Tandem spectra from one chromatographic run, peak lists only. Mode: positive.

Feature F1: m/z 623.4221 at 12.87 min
mz: [112.0456, 125.1298, 273.1772, 274.1848, 280.2213, 299.1933, 327.2249, 328.2325, 366.1340, 555.4334, 556.4322, 612.9116, 620.5256, 621.5387]
intensity: [62, 65, 619, 70, 62, 97, 999, 131, 79, 775, 352, 72, 196, 322]

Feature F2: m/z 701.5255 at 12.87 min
mz: [115.0722, 117.0866, 157.1192, 175.1298, 233.1745, 244.1602, 273.1823, 389.2503, 447.2887, 505.3316, 506.3349, 563.3801, 621.4169, 679.4615]
intensity: [289, 452, 374, 999, 826, 246, 294, 346, 580, 319, 234, 562, 383, 419]

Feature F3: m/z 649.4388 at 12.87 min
mz: [299.1946, 327.2252, 337.1031, 338.1054, 581.4488, 582.4526]
intensity: [38, 50, 999, 227, 107, 55]

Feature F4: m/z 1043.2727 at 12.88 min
mz: [117.0888, 157.1180, 175.1281, 215.1573, 233.1717, 273.1960, 291.2121, 302.1996, 302.7027, 407.3010, 505.3526, 621.4241, 737.5188, 1043.2732]
intensity: [472, 433, 514, 364, 366, 205, 453, 464, 280, 285, 313, 238, 349, 999]

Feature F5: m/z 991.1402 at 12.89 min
mz: [121.0966, 277.2115, 305.2487, 306.2454, 513.3895, 557.4176, 645.4633, 677.4636, 986.6996, 987.1637, 988.1559, 988.6633, 989.1605, 991.1394]
intensity: [81, 86, 183, 97, 155, 96, 86, 89, 206, 103, 999, 872, 808, 919]

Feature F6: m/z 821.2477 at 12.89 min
mz: [117.0875, 157.1183, 175.1283, 186.1165, 233.1737, 305.8694, 389.2491, 438.2828, 447.2950, 505.3344, 679.4489, 737.4962, 796.5472, 821.2538]
intensity: [595, 583, 999, 251, 703, 265, 272, 275, 296, 315, 291, 358, 303, 400]

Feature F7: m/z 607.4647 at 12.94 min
mz: [145.0966, 191.1392, 255.2303, 295.1984, 307.2660, 325.2077, 326.2088, 327.1723, 327.2246, 328.2301, 329.2346, 365.1351, 366.1383, 607.4662]
intensity: [35, 43, 111, 40, 34, 999, 179, 34, 896, 172, 46, 44, 60, 492]

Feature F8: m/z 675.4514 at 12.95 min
mz: [325.2080, 326.2102, 327.2229, 328.2273, 337.1006, 338.1049, 365.1330, 366.1309, 607.4641, 608.4645, 609.4800]
intensity: [309, 46, 231, 34, 440, 43, 999, 33, 500, 202, 60]

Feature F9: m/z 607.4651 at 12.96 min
mz: [121.0940, 255.2307, 267.1577, 325.2087, 326.2137, 327.2234, 328.2277, 329.2384, 607.4637]
intensity: [34, 83, 49, 972, 301, 999, 237, 44, 560]

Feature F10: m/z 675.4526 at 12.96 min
mz: [325.2083, 326.2208, 327.2256, 328.2244, 337.1027, 365.1340, 607.4658, 608.4683]
intensity: [228, 39, 250, 36, 372, 999, 460, 214]

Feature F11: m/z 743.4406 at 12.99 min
mz: [163.1494, 306.2737, 307.2845, 325.2113, 326.2111, 327.2233, 404.2494, 599.4119, 607.4645, 608.4685, 609.4764, 675.4527, 701.5034, 741.5684]
intensity: [50, 91, 66, 400, 83, 268, 58, 51, 999, 371, 84, 49, 73, 55]

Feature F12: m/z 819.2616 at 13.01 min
mz: [115.0707, 117.0869, 157.1164, 175.1307, 215.1436, 215.1595, 233.1718, 273.1880, 291.2159, 342.9119, 447.2875, 467.3075, 679.4601, 795.5527]
intensity: [225, 738, 211, 999, 272, 259, 999, 423, 253, 214, 266, 245, 294, 273]

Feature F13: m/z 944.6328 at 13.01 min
mz: [305.2464, 306.2512, 365.1371, 513.3917, 557.4133, 607.4768, 743.4334, 940.7728, 941.6521, 941.7760, 942.1544, 942.6580, 942.7238, 944.6348]
intensity: [460, 115, 111, 174, 192, 132, 193, 295, 703, 187, 689, 582, 140, 999]

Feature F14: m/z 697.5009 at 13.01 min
mz: [115.0702, 117.0873, 157.1166, 175.1290, 233.1730, 244.1648, 291.2184, 369.3421, 447.2908, 505.3369, 541.3936, 563.3724, 621.4216, 679.4526]
intensity: [345, 438, 435, 999, 920, 235, 377, 254, 392, 291, 190, 301, 420, 283]

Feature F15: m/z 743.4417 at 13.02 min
mz: [305.2138, 306.2802, 313.1932, 325.2079, 326.2104, 327.2220, 403.2436, 496.3338, 607.4668, 608.4675, 609.4746, 710.4556, 739.6430, 741.5594]
intensity: [68, 158, 72, 368, 52, 296, 82, 50, 999, 424, 53, 54, 59, 63]

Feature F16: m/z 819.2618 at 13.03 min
mz: [99.0756, 115.0704, 117.0858, 157.1178, 175.1294, 186.1179, 233.1721, 244.1603, 273.1891, 291.2149, 447.2899, 467.3113, 505.3342, 737.5045]
intensity: [403, 333, 386, 629, 999, 346, 819, 384, 426, 412, 313, 309, 533, 313]

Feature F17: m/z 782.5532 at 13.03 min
mz: [115.0719, 117.0880, 157.1209, 175.1291, 186.1225, 233.1718, 291.2170, 389.2468, 438.2829, 447.2915, 496.3310, 563.3726, 679.4569, 737.5004]
intensity: [409, 793, 351, 637, 287, 999, 287, 435, 377, 362, 308, 318, 435, 567]

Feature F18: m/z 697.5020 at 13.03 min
mz: [117.0871, 157.1201, 175.1299, 233.1717, 291.2101, 349.2545, 389.2485, 425.3108, 447.2926, 505.3319, 563.3753, 621.4113, 679.4531, 695.5588]
intensity: [644, 204, 999, 727, 199, 200, 211, 217, 157, 370, 178, 199, 218, 157]

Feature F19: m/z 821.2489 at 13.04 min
mz: [99.0761, 115.0712, 117.0863, 175.1292, 186.1208, 233.1709, 291.2158, 525.3571, 554.3713, 563.3773, 621.4122, 679.4578, 737.4962, 795.5433]
intensity: [560, 523, 677, 999, 457, 854, 450, 404, 439, 440, 525, 513, 443, 496]

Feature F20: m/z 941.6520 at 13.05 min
mz: [305.2428, 306.2433, 362.7272, 430.9138, 437.3301, 513.3946, 514.3887, 557.4218, 558.4171, 574.4731, 938.7355, 939.6791, 939.7393, 941.6531]
intensity: [530, 130, 87, 78, 109, 339, 101, 170, 117, 86, 79, 127, 77, 999]

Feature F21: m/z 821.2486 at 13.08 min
mz: [117.0882, 157.1156, 175.1307, 186.1165, 215.1406, 233.1711, 244.1634, 291.2120, 302.2040, 409.2604, 447.2948, 737.5020, 795.5411, 796.5458]
intensity: [999, 325, 765, 403, 391, 444, 328, 279, 328, 321, 329, 340, 268, 272]

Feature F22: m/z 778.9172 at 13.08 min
mz: [117.0864, 157.1189, 175.1286, 233.1715, 273.1852, 291.2153, 438.2858, 447.2946, 496.3323, 505.3280, 563.3727, 619.3999, 679.4573, 737.5076]
intensity: [665, 533, 999, 532, 267, 338, 164, 185, 158, 169, 208, 158, 277, 195]

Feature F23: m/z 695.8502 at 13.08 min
mz: [117.0879, 157.1181, 175.1292, 233.1677, 291.2133, 389.2452, 447.2894, 487.3282, 505.3351, 541.3899, 563.3722, 564.3740, 621.4186, 679.4692]
intensity: [696, 385, 999, 554, 395, 239, 561, 196, 331, 220, 326, 200, 426, 284]

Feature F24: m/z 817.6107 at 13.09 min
mz: [99.0756, 115.0728, 117.0863, 157.1179, 175.1297, 233.1701, 273.1821, 302.2026, 447.2949, 467.3107, 505.3346, 563.3728, 679.4547, 737.4930]
intensity: [329, 312, 619, 656, 973, 999, 274, 400, 450, 295, 414, 385, 345, 325]

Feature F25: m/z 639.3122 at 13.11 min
mz: [132.9853, 262.2481, 264.2755, 325.1965, 326.1998, 327.1911, 337.1006, 338.1120, 339.2929, 365.1385, 637.5111]
intensity: [32, 40, 31, 999, 187, 30, 565, 180, 32, 75, 139]

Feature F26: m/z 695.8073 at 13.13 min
mz: [117.0807, 157.1128, 175.1186, 186.1114, 233.1572, 251.1690, 291.1992, 331.2028, 365.1164, 389.2224, 505.3016, 563.3354, 621.3854, 679.4120]
intensity: [663, 254, 726, 326, 999, 289, 292, 245, 236, 225, 410, 271, 338, 312]

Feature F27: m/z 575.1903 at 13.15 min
mz: [233.0606, 259.0752, 261.0923, 262.0921, 337.0823, 338.0890, 339.0821, 365.1145, 366.1167, 367.1132]
intensity: [68, 31, 323, 37, 999, 155, 30, 592, 102, 45]

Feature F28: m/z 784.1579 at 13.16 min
mz: [117.0809, 157.1112, 175.1187, 184.0598, 233.1581, 389.2281, 438.2604, 445.2073, 496.2967, 505.3097, 621.3726, 737.4666, 782.5242, 784.1516]
intensity: [182, 150, 150, 999, 273, 187, 188, 189, 177, 144, 171, 249, 228, 223]

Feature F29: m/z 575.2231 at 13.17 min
mz: [233.0709, 261.1067, 262.1110, 337.1028, 338.1032, 365.1330, 366.1345]
intensity: [51, 465, 127, 999, 219, 617, 185]

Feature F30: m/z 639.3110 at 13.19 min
mz: [158.9618, 200.9488, 226.9475, 262.2489, 323.1465, 325.1972, 326.2016, 327.2243, 333.2900, 337.1013, 338.1022, 365.1321, 637.1659, 637.5135]
intensity: [45, 47, 94, 41, 51, 731, 121, 46, 37, 999, 242, 75, 41, 111]

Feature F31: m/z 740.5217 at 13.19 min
mz: [177.1078, 184.0719, 304.2602, 306.2760, 307.2793, 308.2869, 313.2758, 325.2073, 337.2707, 339.2928, 433.2281]
intensity: [46, 39, 38, 999, 149, 46, 31, 39, 45, 48, 142]

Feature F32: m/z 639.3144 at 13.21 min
mz: [133.0904, 206.8902, 208.8892, 216.9240, 325.1966, 326.1978, 337.0995, 338.1087, 339.1075, 339.2810, 613.3396, 616.0188, 622.9208, 637.5231]
intensity: [44, 47, 45, 49, 999, 208, 530, 250, 65, 44, 58, 46, 54, 48]

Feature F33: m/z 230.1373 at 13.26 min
mz: [82.0625, 107.0559, 123.0756, 124.0830, 140.0545, 145.0723, 148.0891, 149.0763, 172.0830, 175.0984, 189.1111, 197.0953, 213.1136, 230.1358]
intensity: [85, 709, 77, 999, 105, 211, 249, 332, 199, 103, 193, 83, 136, 255]

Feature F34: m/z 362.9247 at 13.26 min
mz: [90.9726, 91.0471, 105.0287, 106.0312, 123.0435, 163.0729, 164.0748, 183.0994, 184.8818, 213.1166, 235.1281, 243.1026, 259.1160, 291.1161]
intensity: [290, 74, 999, 367, 53, 236, 203, 54, 61, 75, 68, 55, 56, 70]

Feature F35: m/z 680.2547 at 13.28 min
mz: [133.0818, 337.1025, 338.1071, 365.1334, 366.1369]
intensity: [36, 472, 81, 999, 225]

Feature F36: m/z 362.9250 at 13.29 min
mz: [90.9739, 105.0297, 105.0803, 106.0314, 136.0307, 158.9632, 163.0713, 164.0730, 185.1091, 198.0985, 236.1127, 238.1116, 317.1537, 319.1634]
intensity: [76, 999, 67, 398, 55, 86, 465, 270, 83, 68, 110, 72, 55, 67]

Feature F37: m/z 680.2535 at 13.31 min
mz: [133.0822, 337.1022, 338.1052, 365.1335, 366.1367, 367.1392]
intensity: [39, 503, 91, 999, 253, 36]

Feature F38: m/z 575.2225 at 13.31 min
mz: [87.0393, 133.0821, 134.0859, 177.1074, 233.0775, 261.1061, 262.1104, 283.1716, 337.1023, 338.1073, 339.1102, 365.1321, 366.1395]
intensity: [31, 84, 36, 36, 61, 410, 59, 39, 999, 220, 37, 637, 162]

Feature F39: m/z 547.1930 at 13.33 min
mz: [233.0753, 337.1021, 338.1054]
intensity: [121, 999, 175]

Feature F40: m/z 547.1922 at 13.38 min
mz: [233.0747, 234.0783, 337.1013, 338.1074]
intensity: [122, 41, 999, 165]

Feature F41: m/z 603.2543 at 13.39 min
mz: [89.0885, 102.0638, 133.0813, 152.0561, 261.1064, 262.1158, 263.1111, 271.1251, 319.1918, 324.1740, 337.1042, 349.1925, 365.1330, 366.1381]
intensity: [49, 58, 204, 48, 205, 51, 55, 64, 48, 47, 193, 52, 999, 422]

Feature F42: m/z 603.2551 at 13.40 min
mz: [79.0503, 91.0511, 198.0435, 243.1026, 261.1050, 262.1085, 267.1602, 337.1055, 365.1347, 366.1374, 369.0835, 399.0729, 477.2462, 521.9537]
intensity: [41, 37, 33, 70, 251, 57, 50, 110, 999, 206, 45, 36, 30, 33]

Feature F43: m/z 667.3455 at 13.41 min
mz: [133.0830, 177.1082, 288.9236, 325.1948, 326.1983, 327.1979, 336.8659, 337.1009, 353.0762, 355.0777, 365.1365, 366.1340, 522.2330, 613.3442]
intensity: [388, 177, 80, 585, 93, 80, 80, 378, 634, 170, 999, 223, 96, 80]

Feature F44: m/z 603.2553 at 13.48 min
mz: [133.0817, 140.9494, 219.0831, 261.1060, 276.1483, 291.1592, 352.9859, 365.1336, 366.1364, 393.1795, 412.9881, 446.8364, 508.9762, 520.2496]
intensity: [94, 47, 49, 237, 49, 65, 56, 999, 374, 49, 56, 48, 51, 49]

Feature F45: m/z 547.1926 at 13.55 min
mz: [233.0765, 337.1022, 338.1057]
intensity: [160, 999, 152]

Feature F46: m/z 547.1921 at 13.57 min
mz: [233.0766, 337.1029, 338.1048, 399.0706, 417.0823]
intensity: [132, 999, 165, 33, 42]

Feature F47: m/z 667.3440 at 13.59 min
mz: [89.0612, 143.0682, 221.1435, 312.1534, 325.1989, 337.1021, 353.0831, 354.1050, 365.1333, 366.1404, 408.0522, 422.9986, 471.0088, 631.9698]
intensity: [65, 66, 84, 76, 432, 212, 183, 64, 999, 169, 69, 83, 70, 70]

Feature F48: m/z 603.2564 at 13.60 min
mz: [261.1041, 274.8754, 327.8305, 331.1949, 337.0955, 365.0991, 365.1337, 366.1351, 406.9440, 406.9779, 418.7985, 489.4882, 530.8937, 543.6719]
intensity: [202, 57, 90, 61, 153, 62, 999, 243, 61, 89, 56, 72, 61, 59]

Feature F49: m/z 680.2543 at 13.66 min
mz: [337.1027, 338.1046, 365.1331, 366.1376, 367.1400]
intensity: [567, 85, 999, 239, 44]

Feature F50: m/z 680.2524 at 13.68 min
mz: [337.1025, 338.1036, 365.1342, 366.1386, 367.1385]
intensity: [411, 84, 999, 220, 42]

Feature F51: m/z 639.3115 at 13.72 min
mz: [283.1453, 325.1971, 326.1999, 337.1031, 338.1061, 353.8811]
intensity: [39, 999, 249, 723, 107, 34]

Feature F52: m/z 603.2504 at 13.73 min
mz: [220.8703, 259.0886, 261.1057, 262.1115, 283.0267, 337.0930, 365.1369, 366.1349, 367.1320, 415.0365, 482.8096, 528.6791, 547.2637, 577.7919]
intensity: [59, 44, 175, 62, 67, 110, 999, 354, 48, 42, 44, 44, 54, 43]

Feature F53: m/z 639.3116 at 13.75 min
mz: [105.0291, 222.1128, 325.1960, 325.8784, 326.2038, 327.1972, 337.1050, 338.1084, 365.2452, 377.9329, 385.0186, 637.5390]
intensity: [33, 39, 999, 31, 114, 40, 789, 218, 35, 30, 36, 35]

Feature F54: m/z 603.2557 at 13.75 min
mz: [163.0699, 261.1082, 294.9804, 311.0481, 342.8112, 365.1361, 366.1325, 367.1282, 368.2295, 489.1023, 510.7546, 520.1385, 527.7063, 601.0807]
intensity: [54, 210, 49, 83, 62, 999, 236, 62, 61, 55, 65, 56, 56, 61]

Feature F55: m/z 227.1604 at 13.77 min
mz: [77.0327, 81.0272, 105.0294, 114.9391, 132.9698, 144.8600, 148.9572, 149.0571, 150.0614, 160.9933, 197.0099, 206.9507, 212.9814, 222.9269]
intensity: [126, 76, 999, 54, 92, 66, 54, 334, 100, 55, 154, 59, 69, 62]

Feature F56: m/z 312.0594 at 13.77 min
mz: [105.0298, 106.0387, 146.9722, 149.0559, 149.9878, 200.9755, 211.9848, 212.9816, 215.0275, 230.9945, 238.9940, 240.0037, 242.8709, 283.0188]
intensity: [490, 34, 33, 999, 36, 38, 33, 183, 60, 87, 37, 57, 31, 31]

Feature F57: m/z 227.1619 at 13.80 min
mz: [77.0306, 84.9317, 98.9480, 105.0293, 105.0550, 128.9582, 149.0551, 149.9831, 150.9554, 165.9858, 184.0004, 185.8723, 194.9673, 216.0212]
intensity: [160, 58, 62, 999, 61, 61, 215, 72, 73, 76, 68, 74, 77, 143]

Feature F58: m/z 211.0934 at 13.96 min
mz: [77.0352, 105.0280, 106.0337, 107.0346, 108.0880, 133.0600, 136.9154, 141.9828, 149.0558, 168.9203, 170.9123, 188.9210, 199.0459, 201.0356]
intensity: [60, 999, 153, 44, 96, 58, 74, 65, 291, 51, 51, 46, 79, 58]

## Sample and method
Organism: Homo sapiens
Acquired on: maXis
Study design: Swab samples from pediatric cystic fibrosis patients were profiled by LC-MS/MS for metabolomics.
Method: maXis LC-MS/MS
Clinical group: pediatric cystic fibrosis
Project: Pediatric CF samples
